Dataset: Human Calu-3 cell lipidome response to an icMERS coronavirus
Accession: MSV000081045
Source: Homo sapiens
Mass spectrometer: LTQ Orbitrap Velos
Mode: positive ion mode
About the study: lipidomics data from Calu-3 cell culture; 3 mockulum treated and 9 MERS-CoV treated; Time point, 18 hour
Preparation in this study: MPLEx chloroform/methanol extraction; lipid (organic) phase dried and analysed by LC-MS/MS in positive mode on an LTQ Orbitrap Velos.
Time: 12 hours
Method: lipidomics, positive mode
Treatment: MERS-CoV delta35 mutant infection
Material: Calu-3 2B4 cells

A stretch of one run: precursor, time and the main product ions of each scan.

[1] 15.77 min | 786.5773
strong (>30%): 282.2789 375.1715
medium (5-30%): 184.0733 247.2412 265.2516 319.1086 431.2340
weak (<5%): 95.0851 97.1007 111.1168 149.1325 263.0486

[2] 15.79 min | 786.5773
strong (>30%): 282.2455 300.2494
medium (5-30%): 247.1643 265.3064 299.2561 487.2877 768.5305
weak (<5%): 298.2816 431.2960 730.5920

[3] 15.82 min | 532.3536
strong (>30%): 375.1714 376.1750 432.2375 488.3007
medium (5-30%): 431.2346
weak (<5%): 319.1089 320.1105 487.2969

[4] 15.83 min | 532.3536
strong (>30%): 488.3818
medium (5-30%): 431.2816 432.2912 487.4777

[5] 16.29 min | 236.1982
strong (>30%): 195.0013
medium (5-30%): 218.2084
weak (<5%): 166.0978 194.0890 219.2177

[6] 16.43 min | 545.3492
strong (>30%): 104.1066 184.0729
medium (5-30%): 124.9372 124.9998 167.9794 185.0767 185.9891 485.2035 503.2095
weak (<5%): 121.1619 126.0406 145.1137 178.7871 243.7540 310.8192 319.6663 337.9796 462.2915

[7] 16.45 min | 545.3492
strong (>30%): 485.2136
medium (5-30%): 184.0368 527.3592
weak (<5%): 167.8936 185.0267 441.3420 459.5385 503.3225 528.4385 537.1412

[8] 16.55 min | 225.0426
strong (>30%): 105.0334 166.9572 209.0287
medium (5-30%): 95.0850 109.0999 112.0080 150.0304 162.9684 184.8888 197.0975 199.0208 207.0800 207.1371 211.0065 221.0927 223.1384

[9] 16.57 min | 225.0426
strong (>30%): 207.0919 209.0537
medium (5-30%): 81.0581 85.0903 114.9211 123.1153 139.0497 141.0882 151.0860 165.0385 167.1139 168.9832 179.1798 182.9982 189.1667 190.1239 208.2419
weak (<5%): 210.9066

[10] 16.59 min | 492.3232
strong (>30%): 475.3379
medium (5-30%): 195.1002 447.3548 474.3673 483.8554
weak (<5%): 371.3648 407.0856 433.6803 435.3823 449.1716 450.9430 456.4550 476.1472 484.5915

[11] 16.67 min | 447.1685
strong (>30%): 279.1815 335.1876 391.1590
medium (5-30%): 141.0569 215.2667 223.1197 241.1006 259.0490 271.2755 289.2009 307.2009 429.2808 430.9599
weak (<5%): 99.0797 177.0143 205.0967 243.2521 392.2623

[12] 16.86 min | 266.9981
strong (>30%): 224.9785
medium (5-30%): 223.9791
weak (<5%): 95.0851 97.1004 98.9842 109.0647 109.1013 121.1009 123.0809 123.1164 128.9539 130.8608 169.0858 225.1263 227.9240 249.2205

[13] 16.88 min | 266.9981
strong (>30%): 249.1799
medium (5-30%): 85.0823 109.1125 123.0448 137.1389 151.1202 165.1175 168.9700 179.0835 193.2487 207.2538 209.1763 211.1295 221.2579 225.0333 231.1587 235.1476 250.2141

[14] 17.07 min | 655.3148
strong (>30%): 369.1823 543.1902 599.2526 655.3152
medium (5-30%): 181.0259 283.1091 313.1196 487.1281
weak (<5%): 227.0465 231.0783

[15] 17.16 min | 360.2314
strong (>30%): 275.0349 300.9983 315.2439 342.2910 343.2911
medium (5-30%): 113.0929 220.0776 256.3176 262.0901 269.1807 276.8312 283.1263 299.1696 306.3627 324.2777 332.2110 343.9955 352.3449

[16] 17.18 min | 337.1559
strong (>30%): 319.3316
medium (5-30%): 207.1151 245.2627 253.2863 263.2022 277.1795 278.2196 279.3225 292.2224 295.2115 309.3194 320.3555
weak (<5%): 137.1115 195.1874 223.2401 225.1894 255.3026 291.3267

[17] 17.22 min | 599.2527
strong (>30%): 313.1193 543.1896 599.2524
medium (5-30%): 184.0731 283.1087 369.1824 487.1275
weak (<5%): 128.9528 175.0144 181.0258 227.0447 239.0466 257.0561

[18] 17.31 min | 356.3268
strong (>30%): 338.2605 339.2498
medium (5-30%): 128.9039 257.1723 268.1025 269.1319 270.9041 275.0368 282.2512 293.2171 295.2656 296.2830 299.9731 311.2950 312.1307 321.1812 340.3402 347.2699

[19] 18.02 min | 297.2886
strong (>30%): 279.2201
medium (5-30%): 183.1758 219.1158 233.1997 251.2177 261.2393 262.2950 280.2933
weak (<5%): 97.0349 137.1466 151.1975 167.0730 171.2013 209.1294 213.2268 225.1396 241.2449 281.2490

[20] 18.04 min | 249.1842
strong (>30%): 161.0087 231.1964
medium (5-30%): 121.0595 133.0892 137.0492 149.1366 151.1239 165.1345 174.9435 176.1295 179.2278 189.1378 191.2069 193.1517 203.1875 207.2300 232.1873 234.1664

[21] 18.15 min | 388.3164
strong (>30%): 269.2635 328.2428 343.2706 370.2446 371.3099
medium (5-30%): 149.0491 178.0546 187.1036 237.1998 267.0185 283.2421 303.1232 306.8521 325.2432 330.0836 332.2334 333.3337 360.2840

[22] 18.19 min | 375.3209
strong (>30%): 125.0374 135.0331 172.1045 188.0504 316.2244 319.2160
medium (5-30%): 93.0184 107.0101 109.0769 110.9576 142.0554 153.0929 155.0500 170.1062 216.1449 217.2651 357.4249 358.3833

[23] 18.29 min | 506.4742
strong (>30%): 278.2567 279.2757 365.3525 422.2154 488.4733 489.4301
medium (5-30%): 261.2041 364.4197 387.2301 393.2103 403.0656 424.2453 433.4645 446.2540 449.4629 461.3844 463.3240 477.3625

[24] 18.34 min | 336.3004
strong (>30%): 280.3071 308.2599 318.3402 319.3477
medium (5-30%): 137.1107 152.0483 165.1063 185.9822 187.1134 200.1802 226.1814 245.2056 263.1863 271.2661 279.2091 291.3272 293.1350 294.2617

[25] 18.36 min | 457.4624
strong (>30%): 228.2316 229.2354 230.2382
medium (5-30%): 177.8757 415.7675 437.4032
weak (<5%): 106.9183 114.0669 219.1486 224.2127

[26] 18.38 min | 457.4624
strong (>30%): 228.2067 229.2127 230.2018

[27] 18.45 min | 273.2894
strong (>30%): 159.1025
medium (5-30%): 127.0304 135.0831 151.0004 154.1183 159.1954 175.1108 189.1271 196.1126 199.1774 203.1441 238.1816 255.1715

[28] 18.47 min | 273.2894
strong (>30%): 135.1490 158.9003 163.1090 189.0371 203.0793 217.1657 255.1486 256.2555
medium (5-30%): 121.1242 147.1048 160.8330 175.0796 197.1933 214.1340 215.1438 227.1814 231.0640 232.1964

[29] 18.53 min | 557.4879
strong (>30%): 329.1745 330.1188
medium (5-30%): 118.0007 157.0710 175.9374 181.9576 243.1512 259.0916 277.1106 304.7021 330.0269 352.8579 416.2838 418.3665 505.2757

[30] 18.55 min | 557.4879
strong (>30%): 330.2110 418.3781 443.4363 499.4250 539.3626 540.3970
medium (5-30%): 225.0872 262.0439 279.3453 313.1571 329.1438 331.1362 416.4080 425.3365 444.4115 466.3540 497.3741 548.5820

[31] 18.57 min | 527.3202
strong (>30%): 191.0990 398.1795 454.3139 510.3859
medium (5-30%): 369.2824 442.1041 455.4581 469.4057 484.3744 509.4289
weak (<5%): 135.0039 253.1650 381.4214 386.3157 388.9043 452.1769 453.1557 467.5177

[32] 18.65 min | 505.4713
strong (>30%): 278.1935
medium (5-30%): 243.1576 261.2123 364.3023 487.3980 488.3923
weak (<5%): 176.9693 196.1196 279.2714 443.5025 445.3619 446.3976 447.4297 461.2873

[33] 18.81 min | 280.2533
strong (>30%): 245.1949 263.2068
medium (5-30%): 262.2577
weak (<5%): 165.1044 179.1651 224.1540 243.1799

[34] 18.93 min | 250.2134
strong (>30%): 233.2011
medium (5-30%): 117.0728 123.1632 137.1492 151.1761 153.0387 155.1404 175.1172 177.1104 181.1950 189.1848 205.1405 209.0559 215.2392 236.1932
weak (<5%): 125.1107 191.2321 234.2216

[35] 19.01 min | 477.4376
strong (>30%): 250.1551 419.2760
medium (5-30%): 421.2395 459.3922
weak (<5%): 198.8758 420.2821 460.4658

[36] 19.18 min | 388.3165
strong (>30%): 328.2453 343.3556 370.3131 371.2127
medium (5-30%): 109.1082 153.0986 227.2696 244.1815 264.1096 267.2054 271.2621 314.2165 325.2207 327.3595 329.0359 329.7699 332.2180 372.3852

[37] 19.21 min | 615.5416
strong (>30%): 476.4731 503.4763
medium (5-30%): 460.5645 461.5536 477.4557 502.5495 504.5646 598.5859
weak (<5%): 140.0785 348.3597 364.3616 416.3903 475.5108 501.9095 597.6636

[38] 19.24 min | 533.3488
strong (>30%): 392.3354 488.3089 515.5110 524.9576
medium (5-30%): 313.2339 339.1010 387.3847 399.3170 431.2286 432.2947 457.3518 459.4219 473.2998 474.3495 475.4457 477.3691 516.4828 527.6722

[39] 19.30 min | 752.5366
strong (>30%): 307.1089 363.1713
medium (5-30%): 251.0466 419.2336
weak (<5%): 273.1786

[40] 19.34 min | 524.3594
strong (>30%): 184.0205 506.4464
medium (5-30%): 185.0046 186.0038 273.2686 274.2125
weak (<5%): 124.9965 167.9840 339.3797 463.4092 464.4722 479.5052 507.5182

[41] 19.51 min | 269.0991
strong (>30%): 269.0952
medium (5-30%): 233.1975 251.2484
weak (<5%): 123.0938 137.1170 155.2028 181.1272 187.0283 193.0026 201.2067 207.1694 209.1308 213.1788 223.0341 227.2322 234.0423 241.2974 252.1809

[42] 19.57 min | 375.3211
strong (>30%): 142.0777 155.0344 172.0248 188.1000 216.1796 316.2256 319.2226 357.3676
medium (5-30%): 109.1451 125.0436 135.1341 170.0656 171.0822 173.2134 217.2087 315.2623 334.2989 358.3371

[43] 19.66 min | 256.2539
strong (>30%): 221.2188 239.2303 256.2546
medium (5-30%): 219.1958 220.2217 238.2491
weak (<5%): 165.0975 200.2384

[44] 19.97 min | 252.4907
strong (>30%): 217.2149 235.2163
medium (5-30%): 151.1156 193.1745 211.0708 234.1655 236.2240
weak (<5%): 108.9393 123.1277 137.1287 141.9889 147.1452 170.1663 195.1426 216.2006 218.2764

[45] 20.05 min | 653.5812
strong (>30%): 526.8869 653.5854
medium (5-30%): 597.3755 635.3688
weak (<5%): 220.2042 355.1934 400.0614 569.0425 573.5017 579.5858 592.3107 593.5946 594.4852 595.5639 596.4122 634.4493 636.5251 644.6147

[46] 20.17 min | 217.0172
strong (>30%): 147.0968 155.1158 157.0468 161.0633 173.0691 175.0945 199.1924
medium (5-30%): 95.0876 111.0729 130.0533 132.9372 189.1349
weak (<5%): 81.0414 118.9833 129.0206 137.0407 159.2008 200.1335

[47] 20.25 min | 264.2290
strong (>30%): 245.1507 246.1431
medium (5-30%): 124.1544 135.0676 136.0580 138.1192 150.0953 152.0369 165.1614 166.1534 172.1409 176.1860 178.1540 194.1408 208.0852 221.2244 222.0322 247.1597

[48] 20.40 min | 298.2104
strong (>30%): 239.2517 280.2350 281.3066
medium (5-30%): 88.0701 155.0874 253.2552 263.2980 282.1460
weak (<5%): 125.0964 166.1239 221.1976 240.2087 245.2942 256.2112 262.3211

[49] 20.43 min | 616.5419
strong (>30%): 503.4144 504.4752 561.1956
medium (5-30%): 461.3818 462.4784 475.4755 476.4128 477.5050 502.4559 532.2999 599.5284
weak (<5%): 141.1337 364.4115 390.4545 505.5885 556.4208 598.4286 601.6274

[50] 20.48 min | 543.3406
strong (>30%): 485.2600 487.0943 525.4014
medium (5-30%): 215.0986 283.2214 299.1674 357.2033 421.8306 426.2256 458.0557 459.1114 482.2510 483.0993 494.3329 508.3161 526.3723 527.0071 534.3015

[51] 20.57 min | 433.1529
strong (>30%): 335.2057 377.1395
medium (5-30%): 215.1299 223.0237 245.0132 271.2182 279.1281 321.0725
weak (<5%): 159.0566 415.4074 416.4461

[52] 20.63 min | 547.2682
strong (>30%): 491.1763 529.5103 530.4411
medium (5-30%): 255.2313 293.2755 304.3576 306.1490 443.4359 448.4695 459.4799 461.8715 483.4685 484.4270 487.3714 489.4162 502.9547 512.6097 520.3954

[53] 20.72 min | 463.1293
strong (>30%): 445.1888 446.2688
medium (5-30%): 255.0492 318.3593 333.3848 347.1512 363.2436 369.4071 378.2684 402.7041 403.4001 405.2400 420.3119 427.3969
weak (<5%): 221.1159 261.1020 313.2802 375.2594

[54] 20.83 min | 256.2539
strong (>30%): 221.1521 239.1510
medium (5-30%): 219.1575 238.1870
weak (<5%): 220.1641

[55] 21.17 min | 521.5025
strong (>30%): 280.2199
medium (5-30%): 242.1827 263.1722 503.4051 504.4358
weak (<5%): 184.0144 245.1777 476.3137

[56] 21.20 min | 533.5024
strong (>30%): 254.2339 280.2660
medium (5-30%): 245.2129 263.2894 515.5266
weak (<5%): 433.2509 516.4982

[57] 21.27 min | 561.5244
strong (>30%): 280.2423 281.2495 282.2619
medium (5-30%): 246.1912 263.2085 264.2265 265.2389
weak (<5%): 245.1970 247.2671 543.5524

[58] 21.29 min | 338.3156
strong (>30%): 320.3706 321.3866
medium (5-30%): 167.1759 186.0770 197.0748 210.1159 212.2124 226.1145 240.1071 250.9679 254.1153 278.3224 280.0860 281.1900 282.2219 292.3659 296.3378 302.3734

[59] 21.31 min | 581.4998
strong (>30%): 581.4913
medium (5-30%): 301.1738 302.1545 441.1591 442.0867 484.3481 507.4500 519.4150 521.4054 523.5305 545.5397 563.5166 564.4833
weak (<5%): 425.1090 442.9021 449.4218 493.4110 565.5101

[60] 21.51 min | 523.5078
strong (>30%): 184.0728 242.9450 244.9418
medium (5-30%): 104.1069 104.8997 104.9740 167.9757 185.0764 236.2332 238.8938 243.9407 369.7395 457.5151
weak (<5%): 93.0713 197.0386 217.9782 268.3331 456.5002

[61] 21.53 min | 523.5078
strong (>30%): 463.3608 505.4603
medium (5-30%): 183.9660 243.1889 280.3224 281.3056 282.3159 335.3005 351.2877 407.3946 435.3381 449.3225 462.2765 464.3353 465.2500 486.2954 487.4124 506.4289

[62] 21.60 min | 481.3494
strong (>30%): 104.0184 421.2478 463.4875
medium (5-30%): 167.9206 181.0037 340.3804 341.2583 342.2370 407.4822 409.4154 423.4526 449.4566 464.4908
weak (<5%): 240.0274 294.8345

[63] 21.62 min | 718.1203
strong (>30%): 578.4990
medium (5-30%): 579.1445 700.6219 701.6293
weak (<5%): 184.0559 438.5121 439.1535 657.5836 699.7288

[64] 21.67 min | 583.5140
strong (>30%): 219.2131 304.1948 377.1952 442.7038 443.4034 444.1606 460.4490 483.3298 485.2688 486.3740 498.2464 523.3998 565.4311 566.3804 567.6263
medium (5-30%): 263.0255 427.6752 499.3296

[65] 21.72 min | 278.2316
strong (>30%): 243.2076 261.2322
medium (5-30%): 163.1378 260.2393
weak (<5%): 109.0860 123.0670 137.1153 149.0460 156.1534 170.1174 177.1929 182.2049 194.1764 196.1848 208.1046 222.2455

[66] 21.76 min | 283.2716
strong (>30%): 248.2086 266.2228
medium (5-30%): 246.1534 247.2246 265.2405

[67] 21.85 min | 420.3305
strong (>30%): 171.0915 403.2968
medium (5-30%): 266.2943
weak (<5%): 267.2794

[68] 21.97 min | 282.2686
strong (>30%): 247.2215 265.2088
medium (5-30%): 246.2177 264.2857
weak (<5%): 245.2157

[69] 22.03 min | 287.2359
strong (>30%): 203.1317 269.2368
medium (5-30%): 134.9611 175.1286 177.0419 187.1277 189.0618 231.1734 259.2520 270.2975
weak (<5%): 109.0135 149.0273 159.0695 165.1242 171.1418 199.1440 213.2249 227.1066

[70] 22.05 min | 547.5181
strong (>30%): 268.2215 280.1985
medium (5-30%): 263.2374 529.4216 530.4214
weak (<5%): 245.1826 443.3084 461.2934

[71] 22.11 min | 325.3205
strong (>30%): 289.2776 307.3362 308.3725
medium (5-30%): 109.0857 123.0959 151.1201 167.2118 193.1779 203.1927 205.1632 241.1830 267.1411
weak (<5%): 99.0291 137.1484 165.1967 207.2196 233.2535 271.3332

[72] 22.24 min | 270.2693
strong (>30%): 235.1790 253.1958
medium (5-30%): 233.1701 252.2049
weak (<5%): 214.1125 234.2004

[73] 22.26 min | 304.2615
strong (>30%): 287.2155
medium (5-30%): 189.0743 203.1384 269.2072 286.2830
weak (<5%): 163.1437 245.1942 259.2408

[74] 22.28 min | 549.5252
strong (>30%): 269.2055 280.2317 281.2054 282.2238
medium (5-30%): 263.1897 264.2220 265.2455 268.1696 270.2140 486.2134 531.3906 532.4959
weak (<5%): 245.2448 246.2152 247.1278 462.3099 464.2178 489.3850
